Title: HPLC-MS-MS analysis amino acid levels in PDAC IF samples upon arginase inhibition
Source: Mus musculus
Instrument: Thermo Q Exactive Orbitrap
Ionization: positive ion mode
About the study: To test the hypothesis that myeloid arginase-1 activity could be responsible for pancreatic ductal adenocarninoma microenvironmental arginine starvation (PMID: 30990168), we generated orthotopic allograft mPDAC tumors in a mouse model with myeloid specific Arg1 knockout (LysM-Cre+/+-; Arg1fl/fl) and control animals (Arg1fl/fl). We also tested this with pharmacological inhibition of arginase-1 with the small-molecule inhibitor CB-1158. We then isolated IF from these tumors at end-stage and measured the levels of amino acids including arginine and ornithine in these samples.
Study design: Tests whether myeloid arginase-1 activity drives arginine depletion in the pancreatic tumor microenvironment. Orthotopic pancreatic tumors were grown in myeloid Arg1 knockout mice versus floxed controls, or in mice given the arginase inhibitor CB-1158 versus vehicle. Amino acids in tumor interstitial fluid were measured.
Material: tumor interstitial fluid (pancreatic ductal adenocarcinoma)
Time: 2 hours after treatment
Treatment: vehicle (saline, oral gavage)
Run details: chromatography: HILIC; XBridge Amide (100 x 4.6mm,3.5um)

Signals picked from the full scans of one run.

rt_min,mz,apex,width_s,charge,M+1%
7.63,176.8751,5.7e4,8,-,-
7.63,82.0262,5.5e4,11,-,-
7.66,321.2012,4.9e5,9,1,16
7.66,222.1830,2.8e5,9,-,-
7.66,78.9555,2.6e5,20,-,-
7.66,138.9381,2.4e5,23,-,-
7.66,207.9977,1.6e5,8,-,-
7.66,129.0655,1.3e5,20,-,-
7.66,144.9273,1.1e5,20,-,-
7.66,208.1619,6.1e4,9,-,-
7.66,256.9730,5.6e4,17,-,-
7.68,247.2011,7.7e5,9,-,-
7.68,104.1188,6.1e5,13,-,-
7.68,104.0948,4.7e5,7,-,-
7.68,104.1004,4.4e5,13,-,-
7.68,189.9872,3.4e5,9,-,-
7.68,104.0931,2.3e5,7,-,-
7.68,61.0286,2.1e5,91,-,-
7.68,167.0313,2.0e5,9,-,-
7.68,324.0813,1.5e5,9,-,-
7.68,204.1552,1.4e5,10,-,-
7.70,105.1040,8.7e5,23,-,-
7.70,207.2061,6.4e5,7,-,-
7.70,225.0715,2.4e5,30,-,-
7.70,174.0135,1.9e5,6,-,-
7.70,183.0051,1.8e5,10,-,-
7.70,205.9610,1.8e5,7,-,-
7.70,189.0864,1.7e5,10,-,-
7.70,85.0276,1.2e5,7,-,-
7.70,308.1074,1.0e5,7,-,-
7.70,75.0557,6.0e4,17,-,-
7.70,252.9718,5.7e4,19,-,-
7.70,258.1088,5.6e4,7,-,-
7.70,407.2376,5.0e4,7,-,-
7.73,252.0458,3.7e5,9,-,-
7.73,242.0185,3.6e5,7,-,-
7.73,236.0717,3.0e5,7,-,-
7.73,194.1123,2.1e5,11,-,-
7.73,268.0197,1.8e5,7,-,-
7.73,290.0757,1.6e5,6,-,-
7.73,269.0441,1.3e5,7,-,-
7.73,257.9925,1.2e5,10,-,-
7.73,188.1280,1.0e5,17,-,-
7.73,98.9749,9.7e4,7,-,-
7.73,280.0486,8.9e4,7,-,-
7.73,259.0598,8.2e4,43,-,-
7.73,302.0905,8.0e4,7,-,-
7.73,60.0808,8.0e4,19,-,-
7.73,190.1014,6.8e4,9,-,-
7.73,328.0314,6.5e4,7,-,-
7.73,227.1019,6.2e4,10,-,-
7.75,178.0238,6.2e5,9,-,-
7.75,130.0672,6.1e5,10,-,-
7.75,162.0499,5.4e5,9,-,-
7.75,123.0439,4.6e5,11,-,-
7.75,184.0377,3.8e5,9,-,-
7.75,168.0637,3.6e5,6,-,-
7.75,176.0106,2.9e5,7,-,-
7.75,127.0757,2.8e5,10,-,-
7.75,205.1206,2.7e5,9,-,-
7.75,193.9979,2.2e5,7,-,-
7.75,233.1344,1.6e5,9,-,-
7.75,144.0959,1.5e5,10,-,-
7.75,173.0813,1.4e5,9,-,-
7.75,200.0116,1.2e5,7,-,-
7.75,113.0707,8.9e4,26,-,-
7.75,74.0236,8.7e4,7,-,-
7.75,227.0425,8.5e4,7,-,-
7.75,211.0684,8.0e4,7,-,-
7.75,183.0778,6.5e4,11,-,-
7.75,436.2527,5.7e4,11,-,-
7.75,219.0173,5.1e4,10,-,-
7.77,169.9856,8.6e5,7,-,-
7.77,201.9333,8.3e5,8,-,-
7.77,204.1307,4.0e5,11,-,-
7.77,147.0439,1.9e5,13,-,-
7.77,160.0365,1.9e5,6,-,-
7.77,187.9576,1.6e5,6,-,-
7.77,119.0488,1.3e5,11,-,-
7.77,411.1169,1.3e5,7,-,-
7.77,338.0860,1.2e5,7,-,-
7.77,211.0120,9.9e4,7,-,-
7.80,307.0951,7.8e5,8,1,13
7.80,104.1128,3.8e5,26,-,-
7.80,104.1205,3.1e5,7,-,-
7.80,310.9736,2.7e5,6,-,-
7.80,192.1174,2.4e5,6,-,-
7.80,435.9887,2.2e5,6,-,-
7.80,294.9999,2.2e5,6,-,-
7.80,165.1263,2.0e5,13,-,-
7.80,420.0140,1.5e5,17,-,-
7.80,196.1077,1.4e5,10,-,-
7.80,332.2204,1.2e5,10,-,-
7.80,171.0760,5.3e4,10,-,-
7.82,493.1293,9.2e5,7,-,-
7.82,246.0216,8.9e5,13,-,-
7.82,104.1117,7.0e5,18,-,-
7.82,330.0092,6.8e5,11,-,-
7.82,104.1190,5.9e5,11,-,-
7.82,126.0371,5.9e5,13,-,-
7.82,168.0434,3.8e5,10,-,-
7.82,126.0043,3.8e5,6,-,-
7.82,198.0871,3.4e5,9,-,-
7.82,265.0160,2.4e5,11,-,-
7.82,204.9951,1.9e5,13,-,-
7.82,287.0479,1.7e5,7,-,-
7.82,245.0962,1.4e5,6,-,-
7.82,134.0811,1.2e5,7,-,-
7.82,264.0320,1.0e5,7,-,-
7.82,76.0878,9.4e4,11,-,-
7.82,201.9835,8.1e4,9,-,-
7.82,261.9455,7.5e4,13,-,-
7.85,273.0180,6.6e5,14,-,-
7.85,126.0732,6.1e5,13,-,-
7.85,126.0143,5.8e5,13,-,-
7.85,189.0300,5.2e5,17,-,-
7.85,126.0132,5.0e5,11,-,-
7.85,416.0027,2.9e5,14,-,-
7.85,104.1140,2.6e5,17,-,-
7.85,447.3456,1.6e5,10,-,-
7.85,67.0417,1.4e5,24,-,-
7.85,288.9827,1.2e5,7,-,-
7.85,147.1172,1.2e5,23,-,-
7.85,306.0479,1.2e5,9,-,-
7.85,264.1332,1.1e5,11,-,-
7.85,149.0033,7.1e4,13,-,-
7.85,88.1120,5.4e4,21,-,-
7.87,164.9809,2.1e5,18,-,-
7.87,80.9634,1.7e5,7,-,-
7.87,136.0422,8.6e4,10,-,-
7.89,75.0755,7.5e5,6,-,-
7.89,270.0097,2.6e5,10,-,-
7.89,400.0274,2.4e5,13,-,-
7.89,395.0233,2.0e5,10,-,-
7.89,144.0479,1.7e5,10,-,-
7.89,258.0750,1.3e5,8,-,-
7.89,332.5171,1.2e5,6,-,-
7.89,184.0749,9.9e4,11,-,-
7.89,201.1117,9.2e4,23,-,-
7.89,119.0163,9.1e4,10,-,-
7.89,62.7580,6.3e4,7,-,-
7.92,133.0607,5.2e5,8,-,-
7.92,116.0627,2.7e5,10,-,-
7.92,295.1281,2.5e5,9,-,-
7.92,185.0587,2.0e5,13,-,-
7.92,144.0451,2.0e5,11,-,-
7.92,115.0499,1.7e5,7,-,-
7.92,252.0342,1.7e5,9,-,-
7.92,174.1316,5.8e4,30,-,-
7.94,117.0676,6.1e5,6,-,-
7.94,126.0292,5.0e5,10,-,-
7.94,165.9762,4.9e5,18,-,-
7.94,126.0043,4.0e5,9,-,-
7.94,116.1157,2.8e5,11,-,-
7.94,288.9917,2.1e5,16,-,-
7.94,257.1161,1.6e5,11,-,-
7.94,392.1471,1.1e5,10,-,-
7.94,186.0541,1.0e5,11,-,-
7.94,334.1389,9.0e4,7,-,-
7.94,87.0997,7.8e4,10,-,-
7.94,188.0702,6.6e4,17,-,-
7.94,64.9687,5.2e4,11,-,-
7.96,491.1136,9.1e5,10,1,18
7.96,205.0966,3.1e5,14,-,-
7.96,497.1270,3.0e5,8,-,-
7.96,165.9729,2.5e5,17,-,-
7.96,366.0986,1.2e5,7,-,-
7.96,246.0952,1.1e5,6,-,-
7.99,121.0872,7.8e5,13,-,-
7.99,261.1439,5.7e5,10,-,-
7.99,157.0969,4.9e5,10,-,-
7.99,388.0807,3.6e5,8,-,-
7.99,231.1334,1.6e5,7,-,-
7.99,74.0721,1.4e5,9,-,-
7.99,203.9314,1.2e5,18,-,-
7.99,187.9576,1.1e5,4,-,-
7.99,135.0024,1.1e5,7,-,-
7.99,281.0539,9.2e4,9,-,-
7.99,274.0592,9.0e4,16,-,-
7.99,142.0860,8.7e4,22,-,-
7.99,249.0944,8.1e4,7,-,-
7.99,127.0863,6.8e4,39,-,-
7.99,263.0666,6.0e4,6,-,-
8.01,136.9400,5.9e5,11,-,-
8.01,176.0081,5.6e5,9,-,-
8.01,160.0341,5.1e5,9,-,-
8.01,182.0218,2.7e5,7,-,-
8.01,255.0648,2.7e5,9,-,-
8.01,191.9819,2.7e5,6,-,-
8.01,163.1107,2.3e5,11,-,-
8.01,166.0478,2.2e5,7,-,-
8.01,394.0941,2.1e5,8,-,-
8.01,214.0383,1.7e5,10,-,-
8.01,237.1471,1.4e5,9,-,-
8.01,261.0784,1.1e5,9,-,-
8.01,186.1122,1.1e5,11,-,-
8.01,326.9476,1.1e5,7,-,-
8.01,426.0363,1.0e5,6,-,-
8.01,150.9766,9.8e4,10,-,-
8.01,109.0758,7.8e4,36,-,-
8.04,116.0649,5.5e5,11,-,-
8.04,116.0845,4.7e5,6,-,-
8.04,116.0545,2.8e5,7,-,-
8.04,122.0995,2.7e5,6,-,-
8.04,116.0633,2.4e5,6,-,-
8.04,127.0499,1.6e5,12,-,-
8.04,332.9556,1.2e5,6,-,-
8.04,211.0118,9.5e4,9,-,-
8.04,202.9690,8.7e4,7,-,-
8.04,230.1858,6.6e4,20,-,-
8.04,141.1020,5.1e4,22,-,-
8.04,223.0578,5.0e4,6,-,-
8.06,355.1093,3.0e5,10,-,-
8.06,269.0393,1.8e5,9,-,-
8.06,285.0129,1.8e5,9,-,-
8.06,117.0767,1.4e5,13,-,-
8.06,116.0808,1.2e5,10,-,-
8.06,221.0418,1.2e5,9,-,-
8.06,177.1343,9.6e4,9,-,-
8.06,112.0885,9.5e4,9,-,-
8.06,256.1750,5.7e4,19,-,-
8.06,344.0312,5.1e4,9,-,-
8.06,200.1641,4.1e4,20,-,-
8.08,205.0678,6.4e5,9,-,-
8.08,211.2729,2.8e5,23,-,-
8.08,116.0572,1.8e5,13,-,-
8.08,127.0322,1.6e5,13,-,-
8.08,377.0915,1.3e5,9,-,-
8.08,275.1597,9.0e4,10,-,-
8.08,432.1395,5.4e4,9,-,-
8.08,415.0470,5.2e4,9,-,-
8.08,104.6036,4.6e4,10,-,-
8.08,146.1174,4.5e4,20,-,-
8.08,103.6137,4.0e4,10,-,-
8.11,60.0558,3.0e5,16,-,-
8.11,297.1437,2.0e5,10,-,-
8.11,231.0930,1.7e5,12,-,-
8.11,497.1390,1.2e5,9,-,-
8.11,143.1177,1.0e5,22,-,-
8.11,339.0588,9.7e4,16,-,-
8.11,110.0600,9.2e4,36,-,-
8.11,178.0404,5.8e4,13,-,-
8.11,208.0875,5.4e4,7,-,-
8.11,190.1070,4.7e4,16,-,-
8.11,210.2665,4.6e4,19,-,-
8.11,402.0971,4.3e4,15,-,-
8.13,203.0522,6.5e5,12,-,-
8.13,186.1056,6.2e5,12,-,-
8.13,289.1435,4.8e5,15,1,12
8.13,263.0735,2.0e5,15,-,-
8.13,481.1651,1.7e5,10,-,-
8.13,459.1833,1.6e5,7,-,-
8.13,224.0615,1.2e5,13,-,-
8.13,245.1062,1.1e5,13,-,-
8.13,353.9876,5.6e4,9,-,-
8.13,290.0331,5.0e4,12,-,-
8.13,383.1148,4.8e4,6,-,-
8.13,376.3410,4.6e4,16,-,-
8.13,109.0810,4.2e4,6,-,-
8.13,66.0339,3.8e4,12,-,-
8.13,169.0967,3.3e4,15,-,-
8.16,224.1252,2.2e5,10,-,-
8.16,259.0921,2.1e5,9,-,-
8.16,262.0809,2.0e5,9,-,-
8.16,288.1482,1.6e5,12,-,-
8.16,246.1071,1.5e5,9,-,-
8.16,277.0888,1.4e5,10,-,-
8.16,196.0964,1.3e5,13,-,-
8.16,320.0645,1.2e5,16,-,-
8.16,318.1902,9.5e4,10,-,-
8.16,207.0986,8.4e4,9,-,-
8.16,244.0789,7.9e4,12,-,-
8.16,358.2692,5.1e4,12,-,-
8.16,448.1047,4.7e4,10,-,-
8.16,174.1122,3.5e4,14,-,-
8.16,135.0664,3.4e4,17,-,-
8.18,219.0261,5.6e5,15,1,8
8.18,293.0626,1.9e5,13,-,-
8.18,279.0470,1.8e5,16,-,-
8.18,206.0478,1.7e5,10,-,-
8.18,228.9731,8.8e4,10,-,-
8.18,378.1316,6.8e4,15,-,-
8.18,278.0800,6.4e4,10,-,-
8.18,407.0744,4.9e4,12,-,-
8.18,89.1072,4.8e4,16,-,-
8.18,248.9757,4.7e4,7,-,-
8.18,157.0607,4.5e4,18,-,-
8.18,102.0661,3.3e4,10,-,-
8.18,124.0755,3.3e4,15,-,-
8.20,227.0789,6.8e5,10,1,7
8.20,194.1173,5.9e5,19,-,-
8.20,211.1049,5.4e5,9,-,-
8.20,198.0969,4.3e5,15,-,-
8.20,279.0382,2.5e5,17,1,12
8.20,252.1437,2.0e5,20,-,-
8.20,215.1387,1.8e5,22,-,-
8.20,346.3307,1.4e5,19,-,-
8.20,227.1136,1.2e5,7,-,-
8.20,264.9497,1.1e5,9,-,-
8.20,257.1240,7.5e4,9,-,-
8.20,150.0770,6.9e4,13,-,-
8.20,279.1005,6.5e4,10,-,-
8.20,244.9470,5.5e4,7,-,-
8.20,210.1316,5.5e4,7,-,-
8.20,83.0628,5.3e4,9,-,-
8.20,228.2318,4.9e4,25,-,-
8.20,316.1746,4.3e4,7,-,-
8.20,359.1233,4.0e4,15,-,-
8.20,126.0911,4.0e4,13,-,-
8.20,372.3460,3.9e4,10,-,-
8.20,147.1621,3.6e4,18,-,-
8.23,180.0863,4.8e5,16,1,9
8.23,156.0418,1.6e5,22,-,-
8.23,134.1173,1.2e5,23,-,-
8.23,247.1396,1.1e5,10,-,-
8.23,286.9314,7.4e4,7,-,-
8.23,263.0610,6.9e4,16,-,-
8.23,112.1120,6.7e4,22,-,-
8.23,302.9051,6.1e4,10,-,-
8.23,107.0743,5.1e4,10,-,-
8.23,174.0874,4.7e4,10,-,-
8.23,192.1017,3.2e4,13,-,-
8.25,160.0966,8.2e5,12,1,7
8.25,164.1278,8.1e5,15,-,-
8.25,245.2331,7.9e5,39,1,13
8.25,131.1177,6.6e5,35,-,-
8.25,184.0900,6.4e5,18,-,-
8.25,203.1387,4.3e5,10,-,-
8.25,129.1384,3.7e5,23,-,-
8.25,120.1017,3.2e5,20,-,-
8.25,143.0813,3.1e5,13,-,-
8.25,106.0861,2.6e5,15,-,-
8.25,215.2227,2.3e5,29,-,-
8.25,158.1649,1.8e5,19,-,-
8.25,246.2059,1.5e5,33,-,-
8.25,262.2009,1.3e5,23,-,-
8.25,123.0844,1.2e5,30,-,-
8.25,180.0897,1.1e5,9,-,-
8.25,375.0972,9.7e4,19,-,-
8.25,198.0523,9.0e4,10,-,-
8.25,190.1183,6.7e4,10,-,-
8.25,145.0493,6.6e4,18,-,-
8.25,82.0262,5.5e4,25,-,-
8.25,301.0288,5.4e4,17,-,-
8.25,154.2151,5.1e4,20,-,-
8.25,262.1282,4.6e4,6,-,-
8.25,225.0342,3.7e4,9,-,-
8.25,244.1903,3.6e4,13,-,-
8.25,223.0580,3.4e4,9,-,-
8.25,170.1174,3.3e4,15,-,-
8.28,120.9661,7.7e5,6,-,-
8.28,112.8955,5.9e5,12,-,-
8.28,96.9217,5.8e5,15,-,-
8.28,80.9478,3.4e5,15,-,-
8.28,98.9187,1.7e5,12,-,-
8.28,227.1385,1.0e5,17,-,-
8.28,82.9448,1.0e5,13,-,-
8.28,288.0741,9.6e4,12,-,-
8.28,148.0602,7.2e4,22,-,-
8.28,212.1225,5.6e4,7,-,-
8.28,121.9743,5.6e4,10,-,-
8.28,174.0329,5.4e4,9,-,-
8.28,190.9715,4.4e4,9,-,-
8.28,304.1747,4.2e4,7,-,-
8.28,110.0711,4.2e4,14,-,-
8.28,256.9821,3.6e4,7,-,-
8.28,60.0639,3.6e4,16,-,-
8.28,229.1414,3.6e4,12,-,-
8.30,222.0046,2.3e5,16,-,-
8.30,114.8926,1.3e5,13,-,-
8.30,278.9549,4.7e4,6,-,-
8.33,101.0709,7.0e5,20,-,-
8.33,124.0868,3.6e5,20,-,-
8.33,213.0630,2.5e5,12,-,-
8.33,161.0918,2.2e5,14,-,-
8.33,146.0187,1.9e5,13,-,-
8.33,218.9427,1.8e5,9,-,-
8.33,380.1476,1.7e5,10,-,-
8.33,138.9382,1.6e5,13,-,-
8.33,78.9555,1.6e5,16,-,-
8.33,94.9295,1.1e5,12,-,-
8.33,237.9786,1.1e5,13,-,-
8.33,170.1286,9.4e4,20,-,-
8.33,148.0426,8.0e4,10,-,-
8.33,144.9273,6.6e4,7,-,-
8.33,364.1165,4.7e4,6,-,-
8.33,234.9169,4.5e4,7,-,-
8.35,310.1125,6.3e5,12,-,-
8.35,257.0029,3.1e5,10,-,-
8.35,247.1284,2.4e5,12,-,-
8.35,191.1388,2.2e5,12,-,-
8.35,241.0291,2.1e5,9,-,-
8.35,245.1857,2.0e5,13,-,-
8.35,202.9689,1.9e5,10,-,-
8.35,186.9948,1.5e5,12,-,-
8.35,348.0682,1.4e5,10,-,-
8.35,150.9766,1.3e5,14,-,-
8.35,135.0026,1.3e5,10,-,-
8.35,311.1236,1.2e5,7,-,-
8.35,259.0580,1.1e5,20,-,-
